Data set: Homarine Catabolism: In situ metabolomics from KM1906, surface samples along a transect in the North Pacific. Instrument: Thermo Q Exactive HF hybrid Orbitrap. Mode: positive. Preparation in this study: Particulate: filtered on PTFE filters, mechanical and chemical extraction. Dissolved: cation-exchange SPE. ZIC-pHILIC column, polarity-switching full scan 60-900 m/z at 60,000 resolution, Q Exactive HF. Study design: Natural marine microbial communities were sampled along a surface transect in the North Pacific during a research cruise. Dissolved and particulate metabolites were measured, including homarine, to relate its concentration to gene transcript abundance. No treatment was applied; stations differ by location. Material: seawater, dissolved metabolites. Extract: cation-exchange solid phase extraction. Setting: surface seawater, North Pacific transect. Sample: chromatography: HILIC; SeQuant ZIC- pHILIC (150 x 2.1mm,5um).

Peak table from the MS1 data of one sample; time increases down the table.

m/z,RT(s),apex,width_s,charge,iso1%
240.171,70,1.5e4,18,-,-
240.232,70,1.5e4,17,-,-
275.176,70,1.4e4,19,-,-
264.160,71,1.6e4,39,-,-
101.116,71,1.5e4,13,-,-
474.894,72,2.7e4,66,-,-
191.111,72,2.0e4,82,-,-
126.092,72,1.7e4,15,-,-
371.327,72,1.5e4,24,-,-
322.910,73,2.0e4,67,-,-
227.201,73,1.7e4,74,-,-
133.064,73,1.7e4,45,-,-
218.211,76,2.1e4,70,-,-
399.109,77,2.9e4,54,-,-
157.097,78,1.6e4,20,-,-
208.191,78,1.5e4,19,-,-
425.267,80,1.8e4,39,-,-
399.891,81,1.9e4,81,-,-
359.205,81,1.7e4,16,-,-
288.253,81,1.5e4,18,-,-
164.107,82,1.6e4,8,-,-
171.186,82,1.5e4,10,-,-
302.306,83,1.6e4,67,-,-
227.212,83,1.5e4,25,-,-
148.039,83,1.5e4,15,-,-
568.457,84,1.8e4,7,-,-
240.918,84,1.7e4,6,-,-
117.139,84,1.6e4,10,-,-
391.073,85,2.8e4,6,-,-
776.232,85,2.4e4,6,-,-
420.332,85,1.6e4,33,-,-
628.195,86,4.9e4,6,1,44
702.214,86,3.0e4,7,-,-
463.131,86,2.4e4,6,-,-
85.051,86,2.2e4,15,-,-
777.232,86,2.2e4,4,1,60
73.040,86,2.0e4,19,-,-
151.097,86,2.0e4,23,-,-
335.011,87,7.1e4,6,-,-
554.176,87,6.3e4,6,1,49
376.314,87,4.0e4,6,-,-
371.101,87,3.2e4,5,-,-
389.254,87,3.0e4,6,3,82
262.144,87,2.2e4,20,-,-
126.066,87,1.9e4,22,-,-
60.058,87,1.6e4,19,-,-
350.327,87,1.4e4,24,-,-
468.441,87,7.1e4,8,1,38
440.410,87,6.7e4,7,1,36
680.481,87,5.4e4,8,1,51
389.112,87,5.3e4,7,-,-
223.064,87,3.9e4,9,-,-
351.243,87,3.7e4,6,3,71
480.158,87,3.7e4,7,1,48
663.454,87,3.1e4,11,-,-
362.298,87,3.0e4,5,-,-
297.083,87,2.1e4,9,-,-
202.144,87,1.8e4,33,-,-
704.213,87,1.7e4,5,-,-
430.244,88,4.5e4,9,-,-
406.138,88,2.1e4,4,-,-
312.041,88,2.0e4,50,-,-
113.071,88,1.5e4,56,-,-
228.123,88,1.5e4,9,-,-
168.123,88,1.5e4,11,-,-
313.176,89,2.1e4,82,-,-
123.056,89,1.7e4,52,-,-
527.313,90,2.9e4,6,-,-
185.184,90,1.4e4,4,-,-
281.139,91,6.7e4,10,-,-
107.061,91,2.7e4,16,-,-
111.067,91,2.4e4,51,-,-
316.285,91,2.0e4,12,-,-
230.085,91,1.7e4,19,-,-
416.374,91,1.7e4,51,-,-
216.067,91,1.5e4,8,-,-
97.051,91,1.5e4,13,-,-
157.170,92,1.9e4,17,-,-
215.164,92,1.6e4,36,-,-
437.346,92,1.5e4,6,-,-
251.985,92,1.5e4,25,-,-
357.099,92,1.5e4,18,-,-
141.113,93,7.6e4,84,-,-
235.081,93,2.9e4,87,-,-
104.037,93,1.8e4,20,-,-
183.169,93,1.4e4,8,-,-
353.936,94,2.6e4,17,-,-
552.871,94,2.0e4,32,-,-
328.223,94,1.9e4,6,-,-
222.170,95,3.3e4,8,-,-
150.027,95,2.5e4,83,-,-
308.134,95,2.0e4,7,-,-
172.097,95,1.9e4,45,-,-
130.065,95,1.8e4,8,-,-
360.180,95,1.8e4,17,-,-
268.154,95,1.7e4,22,-,-
261.121,96,6.7e4,17,-,-
250.165,96,2.7e4,8,-,-
360.238,96,2.5e4,8,-,-
142.004,96,2.3e4,19,-,-
227.103,96,2.1e4,7,-,-
391.961,96,1.9e4,22,-,-
246.134,96,1.8e4,6,-,-
261.143,97,5.9e4,13,-,-
205.144,97,4.9e4,8,-,-
215.088,97,4.4e4,7,-,-
185.154,97,3.8e4,27,-,-
135.081,97,3.6e4,27,-,-
244.155,97,3.1e4,19,-,-
228.150,97,2.7e4,7,-,-
211.169,97,2.5e4,14,-,-
274.165,97,2.0e4,4,-,-
264.160,97,2.0e4,6,-,-
228.136,97,1.9e4,5,-,-
123.081,98,7.5e4,21,-,-
165.091,98,7.5e4,17,-,-
171.138,98,5.2e4,10,-,-
87.045,98,4.9e4,21,-,-
199.133,98,3.6e4,12,-,-
159.030,98,3.5e4,44,-,-
226.211,98,1.7e4,18,-,-
235.154,99,7.3e4,9,-,-
157.122,99,6.2e4,8,-,-
252.181,99,5.5e4,9,-,-
140.011,99,5.0e4,9,-,-
313.996,99,4.5e4,41,-,-
155.047,99,4.4e4,8,-,-
316.189,99,4.0e4,12,-,-
209.117,99,3.1e4,5,-,-
250.051,99,3.1e4,12,-,-
232.154,99,3.0e4,19,-,-
272.143,99,3.0e4,7,-,-
147.080,99,2.9e4,33,-,-
396.916,99,2.8e4,64,-,-
332.186,99,2.7e4,49,-,-
202.180,99,2.7e4,18,-,-
213.113,99,2.3e4,12,-,-
177.149,100,7.5e4,7,-,-
216.160,100,7.0e4,8,-,-
195.138,100,6.9e4,18,-,-
230.175,100,6.2e4,10,-,-
197.154,100,4.7e4,11,-,-
213.148,100,4.0e4,23,-,-
105.045,100,4.0e4,11,-,-
238.165,100,4.0e4,10,-,-
335.978,100,3.6e4,25,-,-
192.123,100,3.5e4,7,-,-
287.179,100,3.4e4,11,-,-
266.196,100,3.3e4,7,-,-
249.170,100,2.8e4,6,-,-
256.191,100,2.6e4,11,-,-
493.327,100,2.1e4,12,-,-
284.222,100,1.9e4,8,-,-
300.160,101,5.2e4,7,-,-
255.159,101,4.9e4,9,-,-
105.070,101,4.4e4,31,-,-
221.138,101,3.6e4,12,-,-
77.039,101,3.5e4,22,-,-
280.212,101,3.5e4,9,-,-
113.060,101,3.2e4,54,-,-
106.053,101,3.1e4,19,-,-
221.154,101,2.4e4,16,-,-
252.217,102,5.5e4,7,-,-
237.091,102,5.4e4,7,-,-
255.102,102,4.9e4,7,-,-
268.212,102,3.9e4,8,-,-
155.070,102,3.7e4,10,-,-
172.170,102,3.7e4,15,-,-
228.160,102,3.5e4,24,-,-
251.164,102,2.9e4,17,-,-
260.222,102,2.8e4,9,-,-
204.123,102,2.8e4,7,-,-
177.091,102,2.6e4,15,-,-
216.123,102,2.6e4,19,-,-
198.128,102,2.5e4,18,-,-
355.368,102,2.3e4,51,-,-
223.133,102,1.9e4,12,-,-
148.097,103,6.2e4,7,-,-
225.148,103,5.5e4,20,-,-
174.113,103,5.4e4,7,-,-
177.112,103,5.4e4,7,-,-
223.096,103,5.1e4,29,-,-
215.164,103,3.8e4,10,-,-
362.170,103,3.7e4,6,-,-
296.243,103,3.5e4,6,-,-
188.107,103,3.4e4,12,-,-
129.091,103,3.1e4,18,-,-
239.164,103,2.8e4,18,-,-
207.138,103,2.8e4,16,-,-
116.053,103,2.7e4,53,-,-
241.144,103,2.7e4,14,-,-
193.122,103,2.6e4,11,-,-
282.155,103,2.4e4,4,-,-
151.075,103,2.2e4,9,-,-
145.122,104,4.8e4,6,-,-
157.086,104,4.5e4,7,-,-
260.186,104,4.3e4,15,-,-
133.101,104,4.0e4,27,-,-
286.202,104,3.5e4,9,-,-
304.248,104,2.9e4,20,-,-
288.181,104,2.7e4,13,-,-
233.078,104,2.4e4,5,-,-
222.149,104,2.4e4,30,-,-
276.217,104,2.4e4,8,-,-
71.050,104,2.3e4,34,-,-
141.127,104,2.1e4,7,-,-
313.176,104,2.1e4,7,-,-
127.112,104,4.8e4,11,-,-
200.165,104,4.7e4,23,-,-
178.123,104,4.5e4,26,-,-
232.191,104,3.4e4,20,-,-
235.169,104,3.2e4,7,-,-
288.217,104,3.1e4,14,-,-
227.324,104,3.0e4,18,-,-
236.185,104,2.6e4,6,-,-
179.143,104,2.5e4,13,-,-
262.202,104,2.4e4,19,-,-
156.991,104,2.2e4,9,-,-
123.044,104,2.1e4,5,-,-
209.154,105,6.1e4,20,-,-
230.085,105,6.1e4,11,-,-
197.117,105,4.4e4,15,-,-
290.233,105,4.2e4,7,-,-
199.169,105,4.1e4,29,-,-
174.149,105,3.5e4,24,-,-
172.146,105,3.4e4,6,-,-
240.181,105,3.2e4,8,-,-
246.206,105,3.1e4,8,-,-
182.081,105,3.0e4,7,-,-
192.102,105,2.7e4,12,-,-
251.128,105,2.7e4,5,-,-
179.107,105,2.6e4,21,-,-
173.165,105,2.1e4,4,-,-
190.144,105,1.9e4,5,-,-
237.170,106,5.9e4,6,-,-
268.154,106,4.3e4,9,-,-
145.134,106,4.3e4,10,-,-
153.127,106,3.7e4,27,-,-
105.045,106,3.7e4,9,-,-
241.228,106,3.1e4,7,-,-
243.207,106,3.1e4,51,-,-
170.154,106,2.8e4,30,-,-
194.175,106,2.2e4,4,-,-
218.139,107,6.7e4,10,-,-
157.170,107,2.9e4,100,-,-
150.027,107,2.3e4,9,-,-
307.097,107,2.1e4,24,-,-
93.070,108,4.8e4,40,-,-
208.133,108,3.9e4,30,-,-
164.107,108,3.8e4,30,-,-
176.107,108,3.8e4,13,-,-
218.175,108,3.2e4,12,-,-
177.127,108,2.9e4,12,-,-
99.045,108,2.9e4,20,-,-
300.169,108,2.6e4,6,-,-
304.176,108,2.0e4,8,-,-
137.096,109,4.6e4,21,-,-
178.086,109,2.0e4,8,-,-
227.128,109,1.9e4,15,-,-
229.144,109,1.8e4,7,-,-
371.327,109,1.8e4,12,-,-
196.118,110,7.0e4,6,-,-
154.123,110,6.1e4,16,-,-
179.092,110,4.0e4,6,-,-
194.139,110,3.4e4,15,-,-
213.113,110,2.6e4,27,-,-
72.045,110,2.5e4,13,-,-
204.123,110,2.2e4,9,-,-
226.165,110,2.2e4,4,-,-
166.123,111,6.7e4,16,-,-
171.138,111,6.7e4,14,-,-
157.122,111,5.6e4,14,-,-
203.062,111,5.0e4,7,-,-
258.170,111,4.5e4,21,-,-
113.096,111,3.5e4,12,-,-
81.071,111,3.5e4,44,-,-
133.084,111,3.2e4,8,-,-
136.112,111,2.5e4,11,-,-
238.180,111,2.2e4,8,-,-
358.234,111,2.1e4,7,-,-
201.112,111,1.9e4,7,-,-
179.064,112,7.1e4,10,-,-
367.332,112,4.2e4,5,-,-
311.206,112,3.4e4,10,-,-
183.149,112,3.4e4,21,-,-
156.081,112,3.1e4,8,-,-
237.196,112,2.7e4,18,-,-
339.088,112,2.6e4,9,-,-
290.196,112,2.5e4,19,-,-
242.223,112,2.1e4,7,-,-
235.081,112,2.1e4,11,-,-
314.148,112,2.1e4,14,-,-
88.096,112,1.9e4,9,-,-
223.154,113,4.8e4,14,-,-
302.185,113,3.6e4,10,-,-
314.181,113,3.1e4,5,-,-
99.081,113,2.7e4,23,-,-
254.175,113,2.6e4,19,-,-
103.076,113,2.6e4,13,-,-
324.167,113,2.5e4,10,-,-
318.028,113,2.4e4,15,-,-
474.894,113,2.4e4,17,-,-
327.201,114,5.5e4,6,-,-
159.113,114,3.7e4,7,-,-
146.118,114,2.7e4,12,-,-
106.066,114,2.3e4,8,-,-
95.019,114,2.2e4,18,-,-
210.134,114,2.1e4,7,-,-
248.222,115,7.3e4,10,-,-
162.091,115,5.9e4,14,-,-
348.248,115,5.0e4,12,-,-
127.076,115,4.5e4,29,-,-
324.217,115,2.9e4,30,-,-
111.067,115,2.8e4,20,-,-
112.051,115,2.5e4,19,-,-
110.072,115,2.3e4,13,-,-
189.149,115,1.8e4,14,-,-
133.086,116,6.6e4,6,-,-
267.180,116,5.3e4,8,-,-
310.030,116,3.3e4,8,-,-
150.113,116,3.1e4,6,-,-
298.157,116,2.9e4,13,-,-
208.170,116,2.2e4,24,-,-
111.117,116,2.6e4,8,-,-
273.254,116,2.3e4,17,-,-
196.155,117,5.9e4,6,-,-
229.155,117,5.7e4,8,-,-
121.029,117,5.4e4,7,-,-
220.097,117,4.3e4,9,-,-
168.066,117,3.9e4,7,-,-
169.134,117,2.7e4,7,-,-
301.178,117,2.6e4,5,-,-
187.144,118,4.8e4,10,-,-
144.081,118,3.5e4,10,-,-
75.094,118,1.6e4,16,-,-
208.118,119,4.0e4,6,-,-
138.113,119,3.4e4,5,-,-
231.159,119,2.9e4,104,-,-
158.097,119,2.7e4,21,-,-
108.045,119,2.6e4,6,-,-
270.155,119,2.5e4,4,-,-
391.961,119,1.5e4,7,-,-
289.248,120,7.1e4,8,-,-
130.065,120,6.3e4,9,-,-
225.110,120,4.2e4,8,-,-
209.138,120,3.7e4,7,-,-
131.086,120,3.6e4,9,-,-
105.045,120,3.5e4,6,-,-
250.052,120,3.4e4,14,-,-
150.085,120,2.9e4,9,-,-
137.060,120,2.7e4,5,-,-
83.050,120,2.2e4,6,-,-
355.369,120,2.1e4,10,-,-
85.065,121,6.3e4,10,-,-
286.117,121,5.7e4,125,-,-
292.212,121,2.6e4,9,-,-
170.081,121,1.8e4,8,-,-
120.081,121,1.7e4,6,-,-
284.206,122,3.0e4,8,-,-
77.039,122,2.6e4,18,-,-
339.088,122,2.2e4,5,-,-
177.102,122,1.9e4,9,-,-
288.253,122,1.5e4,15,-,-
111.044,123,4.9e4,8,-,-
296.170,123,2.7e4,10,-,-
343.295,124,6.4e4,30,-,-
185.129,124,3.4e4,21,-,-
490.058,125,6.2e4,8,-,-
466.982,125,4.5e4,8,-,-
191.092,125,3.3e4,5,-,-
155.070,125,3.3e4,14,-,-
157.084,125,2.5e4,8,-,-
288.113,125,2.5e4,28,-,-
358.234,125,2.4e4,12,-,-
181.134,125,2.0e4,10,-,-
160.097,125,1.9e4,5,-,-
420.332,125,1.5e4,8,-,-
513.134,126,5.7e4,7,-,-
781.282,126,4.2e4,4,-,-
274.213,126,4.0e4,8,-,-
199.144,126,3.0e4,26,-,-
353.936,126,3.0e4,29,-,-
132.066,126,2.9e4,6,-,-
344.207,126,2.9e4,10,-,-
255.075,126,2.3e4,11,-,-
388.212,126,2.3e4,15,-,-
179.118,126,2.2e4,24,-,-
126.128,126,1.9e4,10,-,-
157.097,126,1.7e4,5,-,-
452.116,127,7.0e4,5,-,-
218.048,127,6.2e4,4,-,-
235.075,127,6.0e4,5,-,-
440.045,127,4.4e4,5,-,-
252.144,127,4.2e4,7,-,-
264.115,127,3.7e4,5,-,-
680.481,127,2.9e4,41,-,-
215.139,127,2.3e4,15,-,-
475.298,127,2.1e4,17,-,-
709.515,127,1.9e4,9,-,-
182.139,128,5.6e4,7,-,-
